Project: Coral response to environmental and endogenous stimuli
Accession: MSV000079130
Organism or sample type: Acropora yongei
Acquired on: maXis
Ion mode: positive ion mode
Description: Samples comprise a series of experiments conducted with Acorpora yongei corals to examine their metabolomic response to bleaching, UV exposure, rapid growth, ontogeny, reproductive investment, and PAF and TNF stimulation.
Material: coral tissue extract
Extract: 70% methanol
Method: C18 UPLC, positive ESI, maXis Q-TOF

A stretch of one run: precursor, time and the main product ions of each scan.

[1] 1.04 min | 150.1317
over 50%: 135.104,134.096 | 15 to 50%: 120.076,136.107,107.073 | 4 to 15%: 106.064,121.084,104.049,91.051,135.074,122.093,148.112,132.077,133.092

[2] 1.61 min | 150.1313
over 50%: 135.103,134.096 | 15 to 50%: 136.106 | 4 to 15%: 120.077,94.069,117.074,108.077,142.984,105.054,122.097,91.053,105.070,121.086,115.052

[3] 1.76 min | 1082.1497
over 50%: 144.080,161.105 | 15 to 50%: 115.052,102.045,145.081,920.528 | 4 to 15%: 960.972,162.116,541.018,908.935,885.117,1022.918,767.199,858.131

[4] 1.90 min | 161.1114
over 50%: 144.079 | 15 to 50%: 143.075,138.939,117.069,142.067,115.052,101.946,128.935,116.064,156.963,118.069,117.054,129.057,116.058

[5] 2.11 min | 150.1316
over 50%: 135.103 | 15 to 50%: 134.095,150.129 | 4 to 15%: 120.082,136.108,91.057,106.064,148.115,116.924,117.057,121.081,104.047,107.069,122.097

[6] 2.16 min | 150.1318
over 50%: 135.104,134.095 | 15 to 50%: 136.107,120.081 | 4 to 15%: 119.080,106.087,91.053,116.932,82.023,122.096,105.068,135.940 | up to 4%: 106.109

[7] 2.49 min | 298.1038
over 50%: 136.062 | 15 to 50%: 137.068,119.034,152.059,153.057 | 4 to 15%: 200.928,231.950,240.965,115.005,290.896,279.899,118.000,276.917,153.037

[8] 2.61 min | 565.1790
over 50%: 136.061 | 15 to 50%: 332.074,217.093,216.085,351.026,388.883,137.068,98.988,369.921,234.098 | 4 to 15%: 477.813,138.172,115.050,324.180

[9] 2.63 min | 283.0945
over 50%: 136.060 | 15 to 50%: 137.064 | 4 to 15%: 254.167,163.019,124.997,224.909,264.913,103.034,229.970,84.888,119.059,216.088,236.899,248.121

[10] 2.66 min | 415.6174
over 50%: 112.051,136.062 | 15 to 50%: 216.087,387.691,368.877,137.074,192.074,134.028,342.970,145.062,102.057,162.060,371.899,357.168

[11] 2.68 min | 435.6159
over 50%: 136.061,152.056 | 15 to 50%: 216.090,112.049,130.995,132.104,240.089,336.186,392.691,304.160,378.185,327.363,332.056,137.058

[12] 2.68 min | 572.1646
over 50%: 152.057 | 15 to 50%: 135.029,153.052 | 4 to 15%: 433.397,297.131,424.117,424.490,222.053,387.871,242.064,295.128,109.063,314.179,290.120

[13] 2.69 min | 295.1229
over 50%: 136.063 | 15 to 50%: 230.936,139.030 | 4 to 15%: 94.046,169.102,143.058,108.049,140.032,119.032,137.063,247.914,174.933,232.133,167.084

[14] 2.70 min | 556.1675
over 50%: 136.061 | 4 to 15%: 207.075,137.063,216.085,225.089,467.924,136.088,195.115,129.098,99.039,161.059,181.077,313.125,421.105

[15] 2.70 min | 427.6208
over 50%: 136.060,112.050,216.087 | 15 to 50%: 192.077,425.014,319.962,332.081,215.013,335.915,356.885,417.735,337.153,408.737,417.279

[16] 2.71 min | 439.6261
over 50%: 136.062 | 15 to 50%: 216.084,332.071 | 4 to 15%: 137.066,293.141,115.069,394.100,120.032,333.083,326.858,397.109,416.934,106.064,138.086

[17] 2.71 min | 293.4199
over 50%: 136.061 | 15 to 50%: 139.032,216.088,233.900,112.083,147.113,235.123,254.906,129.107,219.083,287.195,141.046,265.980,178.999

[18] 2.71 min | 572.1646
over 50%: 152.055 | 15 to 50%: 207.076,110.032,399.933,306.037,170.128,95.027,129.064,127.050,210.078,456.977,323.081,384.219,446.743

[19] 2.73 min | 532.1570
over 50%: 112.050 | 4 to 15%: 113.049,223.069,379.828,167.115,422.361,198.095,360.402,161.062,173.093,232.090,225.124,478.688,152.999

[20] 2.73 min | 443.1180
over 50%: 152.058,136.061 | 15 to 50%: 216.086,218.091,111.070,378.983,143.077,375.862,436.273,228.135,136.081,129.059,345.054,129.105

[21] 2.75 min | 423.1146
over 50%: 136.063,112.050 | 15 to 50%: 216.087,234.102,332.080,398.693,349.838,287.132 | 4 to 15%: 309.999,133.065,421.294,292.723,370.247,192.078

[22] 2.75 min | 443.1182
over 50%: 152.059,136.062 | 15 to 50%: 345.047,359.896,102.055,186.098,379.743,112.049,410.264,199.136,245.068,375.014,120.970,410.204

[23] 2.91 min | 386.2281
over 50%: 136.063,353.168,268.135,384.209,307.183,324.968,276.920,129.099,181.036,182.794,204.100,213.120,276.881,318.855

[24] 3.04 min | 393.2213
over 50%: 129.100,345.151,167.040,214.039,253.060,263.964 | 15 to 50%: 263.929,355.240,143.119,251.123,260.070,117.104,221.872,211.094

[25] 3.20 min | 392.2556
over 50%: 172.099,263.170,362.723,343.724,335.214,369.886,297.169,237.165 | 15 to 50%: 215.033,351.160,238.049,314.188,364.220,237.132

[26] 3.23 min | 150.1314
over 50%: 135.103 | 15 to 50%: 134.098,120.081 | 4 to 15%: 136.107,107.071,108.080,97.953,96.075,94.063,134.947,119.070 | up to 4%: 122.095,131.063,106.068

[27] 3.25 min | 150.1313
over 50%: 135.103,134.095 | 15 to 50%: 120.081 | 4 to 15%: 136.107,122.095,135.157,118.063,71.880,132.086,107.073,121.085,135.126,106.060,117.066

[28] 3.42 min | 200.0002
over 50%: 176.977,156.960,158.970,174.977 | 15 to 50%: 122.948,140.957,138.951,150.954,138.969,139.952,96.939,137.974,175.968,153.033

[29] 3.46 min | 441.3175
over 50%: 185.165,213.160,116.069 | 15 to 50%: 186.165,229.153 | 4 to 15%: 199.182,200.184,230.152,227.170,214.214,214.132,260.077,254.081,275.093

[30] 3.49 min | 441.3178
over 50%: 185.164 | 15 to 50%: 213.160,116.071,229.154,186.169 | 4 to 15%: 214.164,199.184,401.184,107.964,331.980,241.102,255.065,184.108,337.201
